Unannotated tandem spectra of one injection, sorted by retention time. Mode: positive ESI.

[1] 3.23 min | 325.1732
{164.0703, 100}; {136.0757, 60}; {182.0843, 15}; {124.0743, 12}; {165.0715, 11}; {96.0804, 8}; {166.0731, 4}; {153.0909, 4}; {108.0431, 3}; {137.0783, 3}; {323.1530, 3}; {83.0846, 3}; {121.1025, 3}; {323.2005, 3}; {265.1000, 3}; {217.0892, 3}; {151.0730, 3}; {107.0514, 3}; {265.1417, 3}

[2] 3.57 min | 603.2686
{415.1637, 100}; {263.0808, 71}; {245.0694, 37}; {227.0595, 22}; {416.1682, 15}; {264.0813, 8}; {433.1753, 6}; {417.1671, 5}; {246.0720, 5}; {281.0890, 4}; {228.0635, 3}; {419.1621, 3}; {397.1461, 2}; {395.1286, 2}; {265.0843, 2}; {413.1571, 2}; {197.0781, 2}; {286.0952, 2}; {337.1775, 1}; {267.1166, 1}

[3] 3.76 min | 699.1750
{387.0765, 100}; {369.0661, 44}; {388.0811, 21}; {343.0868, 13}; {325.0751, 12}; {370.0690, 10}; {353.1004, 8}; {699.1663, 7}; {367.2108, 7}; {344.0866, 6}; {348.1763, 5}; {389.0829, 5}; {326.0763, 4}; {223.0939, 4}; {378.0648, 4}; {273.1111, 4}; {361.0966, 4}; {371.0788, 4}; {327.1482, 3}; {441.1696, 3}; {353.1604, 3}; {125.0239, 3}; {305.1358, 3}; {369.1448, 3}

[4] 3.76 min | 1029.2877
{699.1732, 100}; {387.0753, 75}; {700.1782, 29}; {369.0650, 29}; {388.0777, 22}; {375.0883, 18}; {370.0702, 8}; {701.1847, 8}; {353.1029, 7}; {703.1717, 7}; {389.0728, 6}; {397.0503, 6}; {622.0236, 5}

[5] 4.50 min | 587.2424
{177.0540, 100}; {147.0435, 96}; {145.0327, 19}; {133.0624, 17}; {441.2024, 15}; {178.0592, 13}; {149.0596, 11}; {148.0483, 10}; {411.1887, 9}; {110.0253, 8}; {117.0329, 8}; {309.1681, 8}; {169.0959, 8}; {253.1077, 8}; {181.0834, 7}; {146.0311, 7}; {209.0768, 7}; {121.0648, 7}; {123.0429, 7}; {255.1189, 6}; {165.0910, 6}; {137.0542, 5}; {269.1453, 5}; {124.0794, 5}; {152.0711, 5}; {153.0529, 5}; {197.0805, 5}; {269.1217, 5}

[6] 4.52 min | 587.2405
{177.0539, 100}; {147.0425, 31}; {145.0275, 17}; {209.0760, 14}; {411.2004, 13}; {133.0667, 11}; {169.0968, 9}; {295.1541, 9}; {327.1794, 8}; {558.0165, 8}; {178.0569, 8}; {269.1328, 7}; {123.0400, 6}; {152.0696, 6}; {315.1894, 6}; {437.1573, 6}; {223.0709, 6}; {339.1450, 6}; {211.0955, 5}; {267.1204, 5}; {239.0925, 5}; {441.1989, 5}; {148.0446, 5}; {333.1262, 5}; {179.0687, 5}

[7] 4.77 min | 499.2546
{305.1273, 100}; {287.1153, 70}; {269.1063, 47}; {306.1314, 17}; {499.2545, 12}; {288.1207, 11}; {251.0963, 10}; {323.1369, 10}; {181.0828, 8}; {123.0409, 8}; {267.1222, 6}; {270.1097, 5}; {252.0967, 4}; {193.0859, 4}; {209.0777, 4}; {291.1124, 3}; {237.1073, 3}; {257.1039, 3}; {231.0889, 3}; {195.0995, 3}; {289.1296, 3}; {137.0578, 3}; {313.1586, 3}; {125.0591, 3}; {283.1160, 3}; {325.1272, 3}; {177.0867, 2}; {309.1295, 2}; {341.1563, 2}; {324.1454, 2}; {497.2747, 2}; {163.0731, 2}; {221.1106, 2}

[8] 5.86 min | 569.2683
{569.2761, 100}; {123.0418, 16}; {137.0572, 13}; {567.2774, 12}; {209.0775, 9}; {237.1113, 8}; {207.1023, 7}; {181.0805, 6}; {123.0807, 6}; {177.0883, 6}; {311.1507, 6}; {121.0600, 6}; {164.0790, 6}; {295.1504, 6}; {139.0775, 5}; {327.1430, 5}; {197.0748, 5}; {153.0522, 5}; {211.0929, 5}; {567.2338, 5}; {193.0867, 5}; {179.1021, 5}; {223.0922, 4}; {379.2084, 4}; {157.0189, 4}; {138.0647, 4}; {163.0719, 4}; {271.0856, 4}; {323.1420, 4}; {425.2131, 4}; {523.2534, 4}; {267.0914, 4}

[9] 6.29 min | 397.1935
{209.0797, 100}; {123.0419, 95}; {109.1027, 69}; {145.0994, 57}; {235.0906, 48}; {111.0794, 44}; {121.1020, 42}; {395.1832, 42}; {277.1783, 38}; {193.0869, 37}; {337.1631, 33}

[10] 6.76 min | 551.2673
{123.0412, 100}; {179.0667, 84}; {492.2118, 82}; {209.0787, 55}; {479.2379, 53}; {303.1493, 50}; {492.2665, 48}; {181.0862, 46}; {137.0587, 44}; {549.3484, 44}; {293.1360, 44}; {175.0302, 43}; {263.1317, 40}; {363.2321, 39}; {307.1487, 39}; {137.0980, 38}; {493.2463, 37}; {197.0808, 36}; {147.1168, 35}; {311.1482, 34}; {337.1579, 33}

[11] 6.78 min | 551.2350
{551.2341, 100}; {523.2582, 12}; {521.2555, 12}; {549.3642, 11}; {181.0846, 10}; {295.1505, 10}; {193.0796, 9}; {123.0414, 8}; {549.2905, 8}; {235.1279, 7}; {164.0818, 7}; {463.2196, 7}; {165.0567, 6}; {197.0804, 6}; {121.0625, 6}; {237.1088, 6}; {489.3118, 6}; {251.1254, 5}; {83.0107, 5}; {157.0162, 5}; {91.0563, 5}; {177.1271, 5}; {451.1907, 5}; {507.2312, 5}; {173.0081, 5}; {195.0989, 5}; {151.0508, 5}; {137.0504, 4}; {239.0872, 4}; {448.2235, 4}; {109.0624, 4}; {389.1857, 4}; {163.1466, 4}; {277.1398, 4}; {491.2105, 4}

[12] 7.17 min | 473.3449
{473.3454, 100}; {154.0856, 17}; {137.0565, 11}; {267.1212, 8}; {471.2211, 7}; {209.0775, 7}; {123.0791, 7}; {111.0797, 6}; {181.0836, 6}; {193.0847, 6}; {123.0403, 6}; {210.0859, 6}; {139.0736, 5}; {373.2250, 5}; {113.0607, 4}; {197.0759, 4}; {121.1002, 4}; {223.1014, 4}; {172.0948, 4}; {142.0849, 4}; {155.0745, 4}; {179.1011, 4}; {237.1072, 4}

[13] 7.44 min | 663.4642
{663.4649, 100}; {123.0406, 6}; {181.0862, 4}; {661.4404, 4}; {351.1785, 3}; {311.1471, 3}; {211.0949, 3}; {197.0790, 2}; {139.0724, 2}; {195.0988, 2}; {237.1089, 2}; {385.1864, 2}; {363.1846, 2}; {137.0961, 2}; {119.0849, 2}; {367.1716, 2}; {269.1285, 2}; {179.0684, 2}; {137.0579, 2}; {419.3169, 2}; {253.1414, 2}; {145.1009, 2}; {337.1689, 1}; {157.0240, 1}; {341.1605, 1}; {205.1225, 1}; {329.1628, 1}; {168.0800, 1}; {617.4501, 1}; {393.2517, 1}; {383.2083, 1}; {123.0826, 1}; {193.0840, 1}; {411.2011, 1}; {661.3449, 1}; {97.0667, 1}

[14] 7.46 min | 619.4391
{540.0066, 100}; {619.4398, 94}; {477.9888, 39}; {558.0201, 32}; {393.9696, 25}; {475.9957, 21}; {455.9884, 19}; {413.9762, 14}; {331.9547, 12}; {415.9718, 12}; {351.9622, 8}; {457.9851, 7}; {541.0101, 6}; {289.9453, 6}; {333.9457, 5}; {287.9475, 5}; {353.9577, 4}; {311.9503, 4}; {290.9270, 4}; {349.9671, 4}; {269.9380, 4}; {416.9619, 4}; {395.9696, 3}; {168.0016, 3}; {309.9524, 3}; {274.9315, 3}; {291.9363, 3}; {391.9735, 3}; {373.9622, 3}; {125.9909, 3}; {354.9373, 3}; {245.9403, 3}; {352.9397, 3}; {329.9594, 3}; {167.9388, 3}; {269.9981, 3}

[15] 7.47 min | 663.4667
{663.4667, 100}; {329.1590, 5}; {237.1094, 5}; {123.0413, 5}; {137.0546, 5}; {181.0816, 4}; {255.1205, 4}; {223.0950, 4}; {271.1150, 3}; {197.0799, 3}; {267.1223, 3}; {661.4353, 3}; {269.1336, 3}; {193.0813, 3}; {365.1946, 3}; {337.1664, 2}; {341.1657, 2}; {195.0979, 2}; {179.0723, 2}; {191.0655, 2}; {169.0840, 2}; {227.0911, 2}; {313.1672, 2}; {660.4134, 2}; {661.3735, 2}; {115.0749, 2}; {165.0540, 2}; {219.1360, 2}; {365.1090, 2}; {309.1365, 2}; {109.0659, 2}; {275.1579, 2}; {205.0803, 2}; {233.0858, 2}; {239.1243, 2}; {359.1948, 2}

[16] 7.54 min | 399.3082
{399.3086, 100}; {145.1030, 6}; {123.0411, 6}; {137.0952, 6}; {181.0858, 6}; {195.1010, 5}; {123.0851, 5}; {109.0631, 5}; {137.0570, 5}; {211.0948, 4}; {183.0603, 4}; {209.0795, 4}; {397.2157, 4}; {123.1181, 4}; {109.0993, 4}; {165.0882, 4}; {137.1325, 3}; {81.0732, 3}; {111.0420, 3}; {397.1735, 3}; {164.1542, 3}; {130.9605, 3}; {177.0846, 3}

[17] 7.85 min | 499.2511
{123.0416, 100}; {181.0841, 55}; {237.1085, 49}; {179.0681, 46}; {311.1429, 44}; {197.0751, 39}; {223.0940, 37}; {179.1044, 36}; {309.1675, 35}; {251.1258, 32}; {100.0750, 31}; {193.0819, 30}; {195.0971, 29}; {253.1036, 28}; {235.1306, 27}; {165.0525, 26}; {497.2646, 25}; {230.1873, 24}; {123.0796, 24}; {209.1154, 22}; {255.1178, 22}; {163.0726, 21}; {305.1568, 21}; {267.1203, 21}; {133.0869, 20}; {265.1070, 19}; {329.1547, 19}; {196.1004, 19}; {171.1433, 19}; {185.0844, 19}; {137.0574, 18}; {307.1582, 17}; {195.0589, 16}; {151.1058, 16}; {177.0868, 16}; {207.0990, 15}

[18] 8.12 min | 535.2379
{535.2337, 100}; {123.0428, 14}; {533.3787, 12}; {255.1206, 10}; {193.0822, 9}; {489.2262, 8}; {137.0559, 8}; {490.2327, 7}; {480.2234, 7}; {329.1612, 6}; {475.2070, 6}; {463.2556, 5}; {195.0964, 5}; {448.2325, 5}; {197.0810, 5}; {343.1761, 5}; {211.0962, 5}; {476.2299, 5}; {165.0549, 4}; {449.2333, 4}; {307.1087, 4}; {507.2371, 4}; {225.0726, 4}; {222.1211, 4}; {161.0955, 4}; {139.0759, 3}; {253.1371, 3}; {177.0883, 3}; {446.2354, 3}; {181.0860, 3}; {319.1877, 3}; {447.2229, 3}; {281.1049, 3}; {179.0656, 3}; {533.2673, 3}; {265.1054, 3}

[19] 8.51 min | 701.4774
{301.1221, 100}; {283.1137, 47}; {319.1288, 36}; {123.0418, 28}; {475.2510, 27}; {181.0819, 25}; {701.4811, 23}; {295.1498, 16}; {302.1231, 16}; {197.0767, 16}; {146.0275, 15}; {255.1214, 14}; {253.1028, 14}; {193.0885, 14}; {223.0931, 13}; {137.0543, 12}; {267.1191, 12}; {341.1556, 12}; {237.1086, 11}; {385.1792, 11}; {329.1558, 10}; {307.1493, 9}; {353.1925, 9}; {369.1979, 9}; {411.1919, 9}; {251.0938, 9}; {699.3192, 9}; {325.1662, 9}; {265.1033, 9}; {211.1009, 8}; {293.1334, 8}; {457.2395, 8}; {221.1185, 8}; {165.0485, 8}; {323.1428, 8}; {145.0413, 8}

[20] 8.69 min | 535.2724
{535.2712, 100}; {123.0423, 12}; {255.1202, 12}; {533.4069, 9}; {237.1097, 9}; {476.2581, 7}; {533.3682, 7}; {197.0773, 6}; {311.1466, 6}; {183.0626, 6}; {181.0814, 5}; {121.0625, 5}; {251.0883, 5}; {251.1225, 5}; {153.0512, 5}; {403.1912, 5}; {507.2730, 5}; {533.2646, 5}; {165.0535, 4}; {223.0940, 4}; {279.1515, 4}; {235.0972, 4}; {289.1461, 4}; {293.1403, 4}; {205.0865, 4}; {269.1368, 4}; {295.1501, 4}; {165.0908, 4}; {261.1834, 4}; {508.2896, 4}; {105.0698, 4}; {209.0778, 3}; {137.0574, 3}; {177.0883, 3}; {333.1670, 3}; {179.0671, 3}

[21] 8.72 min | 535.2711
{535.2712, 100}; {123.0423, 21}; {255.1209, 13}; {181.0846, 11}; {237.1109, 11}; {197.0782, 10}; {533.3810, 9}; {533.2574, 9}; {138.0646, 8}; {163.0738, 8}; {179.1053, 8}; {329.1595, 6}; {193.0826, 6}; {123.0771, 6}; {137.0582, 6}; {235.1310, 6}; {179.0674, 6}; {295.1510, 5}; {198.0829, 5}; {532.4115, 5}; {520.2643, 5}; {209.0765, 5}; {195.0992, 5}; {343.1832, 5}; {221.1184, 5}; {211.0990, 5}; {99.0423, 4}; {251.0911, 4}; {251.1286, 4}; {165.0883, 4}; {279.1571, 4}; {139.0728, 4}; {207.1024, 4}; {223.0954, 4}; {532.3633, 4}; {235.0986, 4}

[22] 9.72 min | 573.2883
{123.0413, 100}; {181.0847, 52}; {197.0783, 48}; {329.1582, 45}; {255.1215, 36}; {137.0571, 36}; {195.0977, 35}; {237.1085, 32}; {295.1502, 30}; {209.0777, 28}; {251.1259, 27}; {235.1296, 27}; {571.4695, 26}; {253.1378, 25}; {311.1466, 25}; {179.0683, 24}; {369.1859, 23}; {165.0497, 22}; {211.0926, 22}; {239.0917, 21}; {313.1612, 21}; {239.1274, 20}; {183.0619, 19}; {223.0935, 18}; {193.0838, 18}; {571.3016, 17}; {253.1047, 17}; {283.1170, 16}; {179.1072, 15}; {153.0548, 15}; {571.3470, 15}; {138.0638, 15}; {123.0811, 14}; {383.2005, 14}; {515.4382, 14}; {269.1379, 14}

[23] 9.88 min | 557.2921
{123.0411, 100}; {181.0826, 76}; {237.1093, 66}; {197.0781, 62}; {195.0995, 46}; {137.0559, 44}; {209.0784, 38}; {311.1471, 37}; {255.1217, 36}; {295.1493, 34}; {177.0894, 30}; {555.3129, 30}; {193.0828, 29}; {235.1323, 27}; {309.1660, 26}; {251.1228, 25}; {211.0950, 25}; {329.1568, 24}; {283.1170, 24}; {223.0952, 23}; {179.1036, 23}; {253.1409, 23}; {179.0655, 22}; {253.1033, 22}; {221.1114, 21}; {351.1724, 21}; {139.0723, 18}; {369.1881, 18}; {237.1470, 18}; {267.1188, 17}; {163.0712, 16}; {205.0806, 16}; {183.0644, 16}; {165.0879, 16}; {265.1431, 15}; {307.1763, 15}

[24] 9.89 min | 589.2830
{123.0417, 100}; {181.0831, 77}; {137.0576, 69}; {587.5498, 68}; {255.1204, 64}; {587.5029, 60}; {329.1570, 55}; {197.0783, 53}; {195.0989, 42}; {237.1091, 42}; {311.1469, 38}; {193.0830, 36}; {587.4635, 34}; {223.0941, 25}; {529.4601, 25}; {587.4074, 24}; {179.0656, 22}; {295.1514, 22}; {209.0786, 21}; {325.1613, 21}; {211.0963, 21}; {235.1301, 20}; {587.2986, 20}; {221.1138, 18}; {253.1357, 18}; {271.1127, 18}; {269.1368, 18}; {369.1858, 18}; {139.0735, 17}; {327.1394, 16}; {309.1668, 16}; {283.1153, 15}; {183.0628, 15}; {153.0513, 15}; {251.1220, 14}; {121.0646, 14}

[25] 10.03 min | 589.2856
{123.0425, 100}; {181.0841, 65}; {329.1578, 59}; {587.5499, 59}; {197.0786, 55}; {587.4996, 55}; {311.1471, 40}; {255.1194, 37}; {211.0931, 37}; {237.1085, 30}; {195.0981, 30}; {271.1166, 27}; {137.0575, 27}; {183.0624, 27}; {223.0945, 27}; {193.0832, 27}; {251.1246, 22}; {235.1272, 22}; {209.0782, 22}; {313.1629, 21}; {253.1034, 21}; {587.3124, 20}; {341.1578, 19}; {198.0822, 18}; {309.1634, 17}; {586.4937, 17}; {253.1412, 16}; {529.4568, 16}; {327.1380, 15}; {121.0613, 15}; {153.0534, 15}; {179.0691, 15}; {165.0549, 15}; {399.2001, 15}; {269.1372, 15}; {283.1139, 15}

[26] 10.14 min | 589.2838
{123.0423, 100}; {137.0576, 59}; {209.0786, 52}; {197.0789, 50}; {329.1573, 48}; {181.0836, 47}; {587.4946, 46}; {255.1205, 45}; {587.5396, 34}; {237.1096, 30}; {195.1011, 30}; {211.0942, 25}; {271.1125, 24}; {221.1150, 22}; {123.0812, 20}; {179.0689, 20}; {325.1644, 20}; {587.4307, 19}; {193.0838, 19}; {183.0632, 18}; {239.0913, 17}; {267.1198, 16}; {587.2950, 16}; {139.0724, 16}; {309.1657, 16}; {311.1501, 15}; {239.1237, 15}; {251.1226, 15}; {327.1447, 15}; {295.1500, 14}; {269.1355, 13}; {323.1437, 13}; {164.0807, 13}; {312.1492, 12}; {369.1937, 12}; {179.1043, 12}

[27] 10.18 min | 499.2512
{123.0420, 100}; {237.1097, 86}; {181.0838, 69}; {255.1202, 55}; {137.0569, 49}; {251.1258, 47}; {177.0873, 45}; {223.0938, 45}; {195.0970, 44}; {235.1311, 43}; {295.1499, 39}; {197.0783, 32}; {239.0912, 30}; {497.2666, 29}; {179.1022, 28}; {179.0648, 27}; {221.1161, 27}; {183.0621, 27}; {193.0830, 26}; {209.0780, 25}; {269.1351, 24}; {267.1195, 24}; {293.1358, 24}; {499.2527, 24}; {165.0515, 22}; {163.0725, 21}; {309.1691, 21}; {297.1291, 21}; {235.0949, 19}; {251.0863, 19}; {139.0745, 19}; {164.0809, 18}; {325.1598, 18}; {121.0612, 17}; {283.1127, 17}; {311.1473, 16}

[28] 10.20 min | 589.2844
{123.0416, 100}; {197.0772, 62}; {181.0826, 53}; {137.0575, 53}; {237.1091, 42}; {195.0999, 34}; {211.0930, 33}; {255.1194, 32}; {329.1567, 31}; {223.0934, 28}; {587.3014, 25}; {209.0793, 25}; {269.1350, 24}; {325.1629, 23}; {179.0689, 23}; {253.1020, 23}; {587.4978, 22}; {251.1264, 22}; {341.1558, 20}; {343.1723, 20}; {253.1426, 19}; {587.4670, 19}; {311.1448, 18}; {587.5430, 18}; {295.1533, 17}; {182.0872, 17}; {179.1071, 16}; {267.1199, 16}; {309.1674, 16}; {313.1647, 15}; {193.0820, 15}; {271.1156, 15}; {256.1232, 14}; {183.0661, 14}; {207.1004, 13}; {297.1306, 13}

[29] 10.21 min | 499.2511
{181.0841, 100}; {237.1098, 74}; {123.0413, 71}; {255.1181, 50}; {195.0993, 45}; {197.0792, 44}; {295.1500, 42}; {209.0792, 41}; {193.0845, 39}; {251.1256, 38}; {137.0567, 38}; {223.0937, 35}; {235.1322, 30}; {179.0678, 28}; {179.1036, 27}; {239.0884, 26}; {163.0740, 24}; {309.1678, 24}; {177.0869, 23}; {253.1041, 23}; {207.0979, 22}; {499.2450, 22}; {497.2810, 21}; {267.1196, 20}; {211.0943, 20}; {293.1362, 19}; {369.1942, 18}; {311.1485, 18}; {367.1737, 17}; {253.1398, 17}; {283.1132, 17}; {221.1159, 17}; {239.1235, 16}; {497.2304, 16}; {180.0706, 16}; {123.0797, 15}

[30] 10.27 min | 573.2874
{181.0829, 100}; {123.0423, 89}; {237.1099, 73}; {195.0992, 61}; {329.1568, 54}; {183.0626, 42}; {197.0768, 41}; {295.1508, 41}; {179.0673, 38}; {193.0824, 38}; {137.0571, 38}; {269.1372, 37}; {211.0941, 36}; {255.1208, 34}; {311.1487, 34}; {571.4763, 28}; {209.0782, 27}; {223.0955, 24}; {571.2779, 23}; {239.0895, 22}; {325.1618, 22}; {267.1177, 21}; {138.0636, 19}; {383.2044, 19}; {251.1240, 19}; {313.1651, 19}; {327.1436, 18}; {165.0524, 18}; {293.1367, 17}; {279.1541, 17}; {179.1037, 16}; {239.1248, 16}; {571.4240, 15}; {235.1291, 15}; {251.0910, 15}; {369.1860, 15}

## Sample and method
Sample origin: Ceratotherium simum simum
Instrument: maXis
Preparation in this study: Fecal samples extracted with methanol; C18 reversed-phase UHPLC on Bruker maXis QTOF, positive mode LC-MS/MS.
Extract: methanol
Method: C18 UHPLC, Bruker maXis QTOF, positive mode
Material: feces
Data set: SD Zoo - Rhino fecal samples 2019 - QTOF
